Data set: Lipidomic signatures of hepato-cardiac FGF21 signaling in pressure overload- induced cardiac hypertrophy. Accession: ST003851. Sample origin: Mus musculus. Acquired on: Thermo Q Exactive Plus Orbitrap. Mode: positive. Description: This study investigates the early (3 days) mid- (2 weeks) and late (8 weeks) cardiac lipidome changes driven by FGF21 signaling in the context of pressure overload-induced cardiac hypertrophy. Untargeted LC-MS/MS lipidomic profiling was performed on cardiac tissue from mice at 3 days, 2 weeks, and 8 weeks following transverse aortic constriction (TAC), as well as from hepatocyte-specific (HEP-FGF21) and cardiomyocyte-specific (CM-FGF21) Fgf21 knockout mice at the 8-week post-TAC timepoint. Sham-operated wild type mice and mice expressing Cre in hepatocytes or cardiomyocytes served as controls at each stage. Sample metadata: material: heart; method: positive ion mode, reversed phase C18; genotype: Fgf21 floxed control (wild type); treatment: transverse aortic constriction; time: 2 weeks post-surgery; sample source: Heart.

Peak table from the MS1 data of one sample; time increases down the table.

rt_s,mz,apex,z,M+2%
480,186.0578,4.1e5,-,-
480,274.2733,3.0e5,-,-
480,819.5679,2.3e5,-,-
480,839.5426,1.2e5,-,-
480,369.4276,1.1e5,-,-
480,286.3097,9.1e4,-,-
480,302.1955,7.4e4,-,-
480,237.1480,7.0e4,-,-
481,224.1276,1.6e6,-,-
481,796.5260,1.5e6,1,-
481,812.4979,1.6e5,-,-
481,502.3154,1.4e5,-,-
481,396.3312,1.2e5,-,-
481,678.5064,1.2e5,-,-
481,817.6227,1.1e5,-,-
481,376.2322,9.3e4,-,-
481,425.4901,8.1e4,-,-
481,168.1016,7.5e4,-,-
481,210.1121,7.4e4,-,-
481,390.2480,7.3e4,-,-
481,372.2737,6.9e4,-,-
482,368.4242,2.3e5,-,-
482,1209.7829,2.3e5,1,-
482,781.5557,1.6e5,-,-
482,175.1227,1.0e5,-,-
482,378.2479,9.8e4,-,-
482,818.5066,7.0e4,-,-
483,880.6554,1.7e5,1,-
483,617.5499,1.1e5,-,-
483,226.1797,1.0e5,-,-
483,418.2792,9.3e4,-,-
483,404.2635,9.1e4,-,-
483,346.2217,9.0e4,-,-
483,474.2842,8.5e4,-,-
483,210.1961,8.0e4,-,-
483,183.0778,8.0e4,-,-
483,334.2215,7.6e4,-,-
483,432.2949,7.6e4,-,-
483,406.2793,7.3e4,-,-
483,362.2530,7.2e4,-,-
483,269.2469,7.0e4,-,-
484,186.0578,5.6e5,-,-
484,780.5744,5.2e5,1,-
484,354.2841,2.7e5,-,-
484,162.0758,2.0e5,-,-
484,178.1223,1.7e5,-,-
484,180.1380,1.0e5,-,-
484,867.6389,9.6e4,-,-
484,302.3046,9.5e4,-,-
484,362.2165,8.5e4,-,-
484,757.5935,7.9e4,-,-
484,392.2636,7.2e4,-,-
484,864.6213,7.0e4,-,-
486,591.5343,1.0e6,1,11
486,171.1852,8.4e5,-,-
486,194.1173,4.7e5,-,-
486,805.6419,4.6e5,1,-
486,800.6281,3.9e5,1,-
486,170.1729,9.7e4,-,-
486,156.1381,9.3e4,-,-
486,526.4310,9.1e4,-,-
486,486.3547,8.8e4,-,-
486,183.1013,8.5e4,-,-
486,1490.0947,8.5e4,-,-
486,344.2425,7.9e4,-,-
486,694.4969,7.7e4,-,-
486,372.2221,7.7e4,-,-
487,754.5387,5.8e5,-,-
487,164.1431,3.9e5,-,-
487,848.6144,3.5e5,1,-
487,826.6433,2.8e5,1,-
487,1484.1409,1.9e5,1,54
487,153.1384,1.5e5,-,-
487,1492.1079,1.3e5,1,-
487,438.3781,1.3e5,-,-
487,283.1744,1.2e5,-,-
487,707.5430,1.1e5,-,-
487,609.5242,1.0e5,-,-
487,837.6466,1.0e5,-,-
487,388.2685,9.7e4,-,-
487,208.1328,9.1e4,-,-
487,348.2373,8.9e4,-,-
487,364.2321,7.6e4,-,-
487,339.2886,7.2e4,-,-
489,719.6058,6.0e5,1,12
489,764.5569,5.2e5,1,-
489,458.3751,2.3e5,-,-
489,212.2117,1.2e5,-,-
489,704.5601,1.2e5,1,-
489,222.1484,1.1e5,-,-
489,184.1805,1.0e5,-,-
489,360.2373,9.2e4,-,-
489,230.2473,9.1e4,-,-
489,374.2530,8.4e4,-,-
489,402.2844,8.4e4,-,-
489,176.1278,8.3e4,-,-
489,828.5512,7.6e4,-,-
490,632.5247,1.2e6,-,-
490,424.4868,2.0e5,-,-
490,332.2060,8.0e4,-,-
490,316.2112,6.8e4,-,-
492,788.5193,4.9e5,-,-
492,830.6379,4.1e5,1,-
492,816.6209,2.1e5,-,-
492,534.3890,2.1e5,-,-
492,305.3024,1.2e5,-,-
492,458.4712,1.2e5,-,-
492,185.9831,9.9e4,-,-
492,921.6682,8.6e4,1,-
492,656.5246,8.5e4,-,-
492,889.6630,7.8e4,-,-
492,803.5627,7.6e4,-,-
492,358.2580,7.0e4,-,-
493,852.6571,2.7e5,1,-
493,867.6576,8.9e4,-,-
493,826.5727,7.5e4,-,-
493,330.3359,7.4e4,-,-
495,932.6211,2.3e5,-,-
495,625.5190,1.9e5,-,-
495,853.6418,1.6e5,-,-
495,852.5918,9.6e4,-,-
496,779.6137,4.8e5,1,-
496,674.5117,4.7e5,-,-
496,655.5656,3.4e5,1,-
496,1490.0542,2.8e5,1,-
496,152.1067,1.4e5,-,-
496,873.5596,1.2e5,-,-
496,730.5387,9.2e4,-,-
496,394.3521,8.1e4,-,-
496,274.1642,7.9e4,-,-
496,186.1849,7.1e4,-,-
497,892.6535,8.4e5,1,-
497,705.5256,1.7e5,-,-
497,850.6275,1.7e5,-,-
498,807.6090,1.2e6,-,-
498,629.5500,7.6e5,1,-
498,1448.0440,4.5e5,1,-
498,390.3098,3.2e5,-,-
499,850.5550,2.9e5,-,-
500,208.7707,1.1e6,-,-
500,704.5227,3.8e5,-,-
500,484.2813,3.3e5,-,-
502,836.3908,5.5e5,-,-
502,209.0240,5.4e5,-,-
502,502.2917,2.9e5,-,-
503,833.6043,1.0e6,-,-
503,833.8089,9.9e5,-,-
504,208.5222,4.5e5,-,-
506,822.6051,7.8e5,-,-
506,226.1194,4.4e5,-,-
506,209.0242,4.2e5,-,-
506,195.1392,2.8e5,-,-
509,795.5641,5.6e5,-,-
509,893.6555,4.8e5,-,-
509,780.5909,4.7e5,-,-
509,704.5580,4.1e5,-,-
509,195.6825,2.2e5,-,-
512,860.5944,1.6e6,1,21
512,1465.1654,1.3e6,1,30
512,195.6601,4.6e5,-,-
512,609.5239,4.4e5,-,-
512,838.5570,4.1e5,-,-
512,574.9177,3.7e5,-,-
512,195.6844,3.4e5,-,-
512,716.5228,2.4e5,-,-
514,195.5465,9.8e5,-,-
514,1458.0870,7.6e5,1,-
514,790.7736,4.8e5,1,-
514,1478.1490,4.8e5,-,-
514,195.5447,4.3e5,-,-
514,772.5236,3.7e5,1,-
514,334.3370,2.7e5,-,-
514,696.5784,2.4e5,-,-
514,1496.1033,2.3e5,-,-
514,274.2733,1.9e5,-,-
514,175.1227,1.4e5,-,-
516,171.1852,6.0e5,1,-
516,186.0578,2.8e5,-,-
516,1490.1065,2.0e5,-,-
516,344.2271,1.4e5,-,-
518,224.1277,8.6e5,1,-
518,747.5703,2.1e5,-,-
518,178.1587,1.7e5,-,-
519,815.5633,2.4e5,-,-
519,882.6047,2.0e5,-,-
519,162.0757,1.1e5,-,-
520,682.5407,1.7e6,1,13
520,767.5757,3.2e5,-,-
520,338.3409,1.9e5,-,-
520,424.4868,1.4e5,-,-
520,482.4046,1.2e5,-,-
520,186.9711,1.2e5,-,-
520,199.0725,1.2e5,-,-
520,199.2089,1.2e5,-,-
521,733.6151,5.9e5,-,-
521,169.1696,5.2e5,-,-
521,385.2730,1.2e5,-,-
521,616.4640,1.1e5,-,-
522,718.5747,6.9e5,-,-
522,849.6175,3.2e5,-,-
